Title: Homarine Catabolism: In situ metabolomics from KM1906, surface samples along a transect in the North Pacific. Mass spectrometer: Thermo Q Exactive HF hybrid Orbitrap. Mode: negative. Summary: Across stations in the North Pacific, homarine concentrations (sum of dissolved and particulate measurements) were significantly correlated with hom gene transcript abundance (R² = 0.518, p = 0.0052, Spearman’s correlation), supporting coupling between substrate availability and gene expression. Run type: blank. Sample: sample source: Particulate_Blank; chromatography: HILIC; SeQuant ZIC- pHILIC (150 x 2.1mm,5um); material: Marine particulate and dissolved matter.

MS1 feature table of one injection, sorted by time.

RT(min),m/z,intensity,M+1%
14.32,136.051,2.1e5,-
14.32,134.035,2.1e5,-
14.32,186.078,2.0e5,-
14.32,65.997,2.0e5,-
14.32,150.066,2.0e5,-
14.32,82.040,1.8e5,-
14.32,238.879,1.4e5,-
14.32,108.019,1.3e5,-
14.32,189.078,1.3e5,-
14.32,93.008,1.3e5,-
14.32,276.866,1.3e5,-
14.32,434.801,1.0e5,-
14.32,111.055,1.0e5,-
14.32,227.269,9.7e4,-
14.32,218.944,9.2e4,-
14.33,105.045,2.9e5,-
14.33,118.040,2.8e5,-
14.33,163.062,2.7e5,-
14.33,122.035,2.6e5,-
14.33,148.051,2.6e5,-
14.33,162.066,2.3e5,-
14.33,133.051,2.3e5,-
14.33,159.067,2.3e5,-
14.33,96.942,2.1e5,-
14.33,90.009,1.9e5,-
14.33,123.055,1.5e5,-
14.33,257.877,1.2e5,-
14.33,139.936,8.0e4,-
14.33,93.017,6.4e4,-
14.35,61.001,3.1e5,-
14.35,93.033,2.4e5,-
14.35,143.107,2.1e5,-
14.35,253.914,1.9e5,-
14.35,330.892,1.5e5,-
14.35,325.849,1.3e5,-
14.35,330.842,1.1e5,-
14.35,336.846,9.5e4,-
14.35,196.932,9.3e4,-
14.35,95.951,8.9e4,-
14.35,337.834,8.8e4,-
14.37,212.132,9.3e4,-
14.38,254.911,2.0e5,-
14.38,316.861,1.8e5,-
14.38,75.008,1.3e5,-
14.38,272.883,6.9e4,-
14.40,210.908,3.1e5,-
14.40,348.903,2.5e5,-
14.40,196.928,2.2e5,-
14.40,336.834,2.1e5,-
14.41,96.713,1.2e5,-
14.41,97.205,1.1e5,-
14.41,253.922,1.0e5,-
14.41,254.919,1.0e5,-
14.41,212.873,9.2e4,-
14.43,96.909,2.2e5,-
14.44,61.017,2.6e5,-
14.44,97.010,1.1e5,-
14.44,338.831,8.0e4,-
14.44,234.923,7.1e4,-
14.46,274.888,1.2e5,-
14.46,268.899,7.8e4,-
14.46,117.018,7.4e4,-
14.46,129.055,6.1e4,-
14.47,95.024,1.5e5,-
14.47,146.071,8.0e4,-
14.47,164.934,5.9e4,-
14.49,214.080,2.9e5,-
14.50,227.268,8.3e4,-
14.52,114.935,6.0e4,-
14.53,81.045,1.8e5,-
14.53,94.963,1.1e5,-
14.53,75.007,1.1e5,-
14.53,97.040,6.1e4,-
14.58,198.078,4.6e4,-
14.61,325.185,6.7e4,-
14.61,135.970,5.5e4,-
14.63,339.904,7.4e4,-
14.63,212.240,4.7e4,-
14.64,135.035,5.6e4,-
14.67,122.035,1.3e5,-
14.67,125.035,7.9e4,-
14.67,250.922,5.7e4,-
14.67,164.939,3.8e4,-
14.69,108.019,6.0e4,-
14.69,258.944,4.1e4,-
14.70,114.973,4.5e4,-
14.70,264.910,4.5e4,-
14.72,141.000,1.5e5,-
14.72,157.997,9.6e4,-
14.72,263.912,6.2e4,-
14.72,134.985,5.2e4,-
14.72,188.954,5.0e4,-
14.72,192.976,4.4e4,-
14.73,135.970,5.0e4,-
14.75,148.112,6.5e4,-
14.75,206.163,6.3e4,-
14.75,300.924,5.4e4,-
14.76,108.039,4.1e4,-
14.78,258.921,7.1e4,-
14.78,155.946,6.3e4,-
14.79,130.040,2.6e5,-
14.79,157.051,2.3e5,-
14.79,163.062,2.1e5,-
14.79,90.009,1.5e5,-
14.79,107.024,1.4e5,-
14.79,144.056,1.2e5,-
14.79,162.067,1.1e5,-
14.79,160.051,1.1e5,-
14.79,121.040,9.6e4,-
14.79,174.954,7.6e4,-
14.79,137.035,7.3e4,-
14.79,187.062,6.5e4,-
14.79,184.062,5.7e4,-
14.79,201.078,5.6e4,-
14.79,235.121,5.3e4,-
14.79,89.013,5.3e4,-
14.79,264.412,5.2e4,-
14.79,152.046,5.2e4,-
14.79,96.056,4.7e4,-
14.81,131.035,3.0e5,-
14.81,120.056,3.0e5,-
14.81,148.051,2.4e5,-
14.81,118.040,2.3e5,-
14.81,61.017,1.9e5,-
14.81,211.912,1.6e5,-
14.81,122.035,1.6e5,-
14.81,186.078,1.5e5,-
14.81,95.024,1.2e5,-
14.81,110.035,1.1e5,-
14.81,149.046,1.0e5,-
14.81,172.062,8.0e4,-
14.81,173.046,7.7e4,-
14.81,202.073,7.3e4,-
14.81,161.046,5.6e4,-
14.81,135.030,4.5e4,-
14.82,222.929,8.7e4,-
14.82,133.040,8.0e4,-
14.82,161.082,5.5e4,-
14.82,123.019,5.0e4,-
14.82,74.958,4.9e4,-
14.82,94.931,4.2e4,-
14.84,228.070,7.0e4,-
14.84,95.975,5.6e4,-
14.84,293.176,4.1e4,-
14.85,78.918,7.4e4,-
14.87,128.967,1.1e5,-
14.88,185.082,5.2e4,-
14.88,112.998,4.9e4,-
14.88,221.445,4.8e4,-
14.88,312.896,4.0e4,-
14.90,88.987,1.2e5,-
14.90,283.630,4.3e4,-
14.91,141.000,1.3e5,-
14.91,135.970,6.5e4,-
14.91,135.035,4.6e4,-
14.91,188.057,4.2e4,-
14.93,133.059,7.5e4,-
14.93,80.011,7.1e4,-
14.93,190.073,5.9e4,-
14.93,216.089,5.2e4,-
14.93,220.944,5.0e4,-
14.93,63.961,4.3e4,-
14.94,143.070,5.0e4,-
14.94,188.954,4.8e4,-
14.94,264.412,4.5e4,-
14.94,158.016,4.2e4,-
14.96,150.066,2.1e5,-
14.96,82.040,2.1e5,-
14.96,122.035,2.1e5,-
14.96,66.008,1.7e5,-
14.96,111.019,9.1e4,-
14.96,173.082,8.8e4,-
14.96,146.035,7.6e4,-
14.96,97.040,6.9e4,-
14.96,96.056,6.7e4,-
14.96,288.950,4.9e4,-
14.96,214.933,4.8e4,-
14.96,87.019,3.9e4,-
14.98,100.039,4.7e4,-
14.99,94.963,1.2e5,-
14.99,80.916,8.0e4,-
14.99,195.947,6.0e4,-
14.99,105.935,5.9e4,-
14.99,162.967,5.7e4,-
15.01,227.057,5.2e4,-
15.01,114.973,4.8e4,-
15.01,264.911,4.6e4,-
15.02,61.115,1.3e5,-
15.02,158.963,4.7e4,-
15.04,145.973,6.0e4,-
15.05,237.871,1.7e5,-
15.05,138.913,6.9e4,-
15.05,186.958,5.4e4,-
15.07,68.013,2.7e5,-
15.07,65.013,2.3e5,-
15.07,82.029,2.3e5,-
15.07,136.051,1.9e5,-
15.07,122.035,1.3e5,-
15.07,111.055,1.0e5,-
15.07,144.056,6.7e4,-
